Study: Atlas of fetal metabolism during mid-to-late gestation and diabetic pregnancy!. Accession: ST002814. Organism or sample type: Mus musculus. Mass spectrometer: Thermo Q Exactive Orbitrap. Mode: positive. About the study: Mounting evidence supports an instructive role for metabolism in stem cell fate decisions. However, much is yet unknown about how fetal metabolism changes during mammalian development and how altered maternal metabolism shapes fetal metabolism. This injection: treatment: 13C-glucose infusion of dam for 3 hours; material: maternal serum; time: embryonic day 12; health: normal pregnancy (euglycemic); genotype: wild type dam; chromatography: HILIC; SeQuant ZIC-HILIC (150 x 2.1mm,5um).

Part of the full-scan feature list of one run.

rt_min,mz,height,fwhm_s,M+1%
19.11,212.1304,1.9e4,40,-
19.11,328.9086,5.0e3,154,-
19.11,212.1186,4.9e3,25,-
19.11,266.9136,3.9e3,47,-
19.17,180.1012,3.8e3,98,-
19.23,118.1001,5.1e3,159,-
19.23,161.0496,4.7e3,231,-
19.23,240.9176,4.6e3,129,-
19.23,300.9091,4.5e3,72,-
19.23,254.0628,3.3e3,22,-
19.29,391.9095,4.4e3,83,-
19.29,111.0805,3.6e3,54,-
19.29,119.0854,3.6e3,62,-
19.35,212.0528,1.0e4,145,-
19.35,552.8336,5.9e3,280,-
19.35,210.0606,4.7e3,43,-
19.35,198.1484,4.5e3,165,-
19.47,143.0392,1.5e5,312,5
19.47,74.0969,2.8e4,382,-
19.47,212.1077,1.7e4,161,-
19.47,220.9243,1.0e4,286,-
19.47,458.8837,9.2e3,272,-
19.47,468.8526,6.9e3,272,-
19.47,440.8731,6.3e3,276,-
19.47,236.9974,4.6e3,235,-
19.47,189.1479,4.1e3,79,-
19.52,240.0469,1.1e4,287,-
19.52,152.0701,4.4e3,309,-
19.52,390.0109,3.5e3,29,-
19.71,242.9060,4.8e3,154,-
19.77,212.0587,3.1e4,25,-
19.77,384.9038,1.0e4,287,-
19.77,205.1176,5.0e3,168,-
19.77,322.9086,4.7e3,159,-
19.83,340.9143,2.9e4,290,-
19.83,256.1739,7.6e3,326,-
19.83,524.8550,7.1e3,272,-
19.83,280.8977,4.8e3,227,-
19.83,244.9322,4.2e3,206,-
19.83,293.0964,3.9e3,29,-
19.83,180.1012,3.6e3,67,-
19.89,536.8606,1.2e4,268,-
19.94,202.0679,2.1e4,286,-
19.94,162.0700,1.6e4,312,-
19.94,454.8669,8.1e3,251,-
19.94,212.1146,6.8e3,79,-
19.94,148.0963,5.9e3,316,-
19.94,394.9665,5.9e3,222,-
19.94,391.9094,3.9e3,36,-
19.94,266.9135,3.9e3,28,-
19.94,330.2005,3.5e3,32,-
20.00,297.9588,4.8e4,286,-
20.00,418.8912,4.2e4,282,-
20.00,296.9247,4.0e4,287,-
20.00,212.1276,3.3e4,104,-
20.00,212.0731,1.1e4,141,-
20.00,223.9791,8.1e3,273,-
20.00,212.1180,6.4e3,46,-
20.00,338.8931,6.3e3,255,-
20.00,174.1483,4.7e3,161,-
20.00,188.0912,4.3e3,224,-
20.00,239.1480,4.1e3,28,-
20.00,176.9610,3.9e3,36,-
20.06,221.0161,9.1e3,283,-
20.06,280.9824,8.1e3,258,-
20.06,151.0861,4.5e3,63,-
20.06,150.0262,4.5e3,264,-
20.06,117.1385,4.3e3,78,-
20.06,254.0625,4.2e3,25,-
20.06,331.0005,4.0e3,78,-
20.06,161.0916,3.7e3,22,-
20.12,76.0397,2.5e4,321,-
20.12,405.1977,4.8e3,132,-
20.12,194.0975,4.7e3,169,-
20.18,212.0616,3.7e4,42,-
20.18,133.0968,5.1e3,256,-
20.18,355.9079,4.7e3,234,-
20.18,206.1017,3.6e3,57,-
20.24,102.0130,8.6e3,301,-
20.24,118.0725,5.0e3,281,-
20.24,241.0848,3.6e3,25,-
20.30,306.9270,8.1e3,290,-
20.30,224.1275,4.8e3,312,-
20.30,198.1116,3.8e3,18,-
20.36,298.9580,5.8e3,262,-
20.36,189.1224,4.4e3,151,-
20.36,460.8598,4.4e3,112,-
20.42,118.1202,5.8e3,133,-
20.53,142.0051,2.8e4,294,-
20.53,198.0159,5.9e3,262,-
20.53,208.0885,4.8e3,165,-
20.53,189.1478,4.3e3,56,-
20.59,219.9820,5.1e4,287,-
20.59,212.1255,3.4e4,35,-
20.59,274.9428,3.3e4,279,-
20.59,212.0580,2.8e4,14,-
20.59,178.9681,2.1e4,265,-
20.59,282.9239,1.1e4,247,-
20.59,316.9898,7.9e3,265,-
20.59,572.8239,7.3e3,240,-
20.59,199.9969,6.5e3,229,-
20.59,117.1021,5.7e3,316,-
20.59,199.0133,4.8e3,215,-
20.59,139.0750,4.1e3,42,-
20.59,213.9948,3.7e3,39,-
20.65,300.9216,2.2e4,279,-
20.65,239.1480,4.6e3,32,-
20.65,118.0522,4.0e3,87,-
20.65,232.1171,3.6e3,21,-
20.71,360.9007,8.7e3,258,-
20.71,115.0946,6.3e3,319,-
20.71,235.1165,5.4e3,288,-
20.71,178.9556,4.8e3,230,-
20.77,222.9453,1.2e4,287,-
20.77,212.0776,7.0e3,277,-
20.77,656.8060,5.2e3,208,-
20.77,175.9893,4.2e3,78,-
20.77,193.1428,3.9e3,25,-
20.83,198.0003,5.2e4,279,-
20.83,120.0234,2.0e4,312,-
20.83,173.0803,6.8e3,319,-
20.83,476.8500,5.7e3,254,-
20.83,244.1167,5.3e3,305,-
20.83,276.9897,4.6e3,66,-
20.83,157.9999,3.8e3,56,-
20.89,538.8370,1.4e4,247,-
20.89,275.9768,9.0e3,265,-
20.89,240.9175,4.6e3,49,-
20.95,212.1286,3.8e4,74,-
20.95,212.0515,1.3e4,28,-
20.95,189.1225,4.5e3,91,-
20.95,215.1568,3.8e3,21,-
20.95,330.2004,3.6e3,38,-
21.00,374.9016,4.9e4,282,16
21.00,378.8988,3.5e4,267,-
21.00,353.9336,6.9e3,229,-
21.00,690.7932,4.9e3,211,-
21.00,169.0853,4.9e3,309,-
21.00,328.9084,4.8e3,52,-
21.06,516.8551,5.8e3,197,-
21.06,197.1527,3.7e3,56,-
21.12,191.1098,5.6e3,305,-
21.12,200.9501,5.5e3,270,-
21.12,186.1062,4.8e3,276,-
21.12,196.1172,3.7e3,35,-
21.18,180.0022,1.2e4,265,-
21.18,88.0581,3.6e3,56,-
21.24,253.9661,5.3e3,240,-
21.24,143.0698,4.9e3,229,-
21.30,197.0162,1.3e5,279,-
21.30,277.9563,2.2e4,260,-
21.30,188.1750,1.9e4,105,-
21.30,199.9794,1.7e4,254,-
21.30,212.0806,1.4e4,364,-
21.30,256.9824,1.3e4,282,-
21.30,278.9267,8.7e3,272,-
21.30,308.0896,6.8e3,280,-
21.30,202.1065,5.6e3,312,-
21.30,258.1556,5.5e3,248,-
21.30,252.9769,4.3e3,186,-
21.36,212.1149,8.4e3,52,-
21.36,297.9243,5.1e3,118,-
21.36,101.0711,4.3e3,87,-
21.36,185.0916,4.1e3,63,-
21.36,300.9093,4.1e3,28,-
21.41,154.0857,3.4e3,81,-
21.47,274.9583,1.3e4,272,-
21.47,239.0130,5.8e3,265,-
21.47,511.8998,5.8e3,211,-
21.47,415.9121,4.6e3,197,-
21.53,212.1267,3.8e4,31,-
21.53,257.9663,1.2e4,254,-
21.53,277.9681,8.8e3,211,-
21.53,331.9427,6.6e3,251,-
21.53,201.1229,6.5e3,319,-
21.53,89.0712,5.2e3,295,-
21.53,294.0547,4.6e3,116,-
21.53,168.0957,3.3e3,38,-
21.59,233.9667,3.5e4,261,-
21.59,355.9446,6.4e3,240,-
21.59,347.9645,6.0e3,215,-
21.59,119.0854,4.2e3,139,-
21.59,117.1385,4.2e3,35,-
21.59,462.8555,3.9e3,42,-
21.59,349.0658,3.7e3,28,-
21.59,286.2001,3.6e3,17,-
21.64,212.0592,3.0e4,31,-
21.64,419.8908,7.7e3,269,-
21.64,554.8110,6.5e3,269,-
21.64,299.9555,5.2e3,230,-
21.64,390.0110,4.2e3,106,-
21.70,156.0022,1.9e4,258,-
21.70,215.0153,1.2e4,261,-
21.70,308.9982,8.0e3,225,-
21.70,379.8982,6.2e3,222,-
21.70,176.9609,5.3e3,136,-
21.70,315.1479,4.0e3,70,-
21.76,212.1048,3.0e4,295,-
21.76,145.0184,2.3e4,332,-
21.76,200.9314,1.4e4,196,-
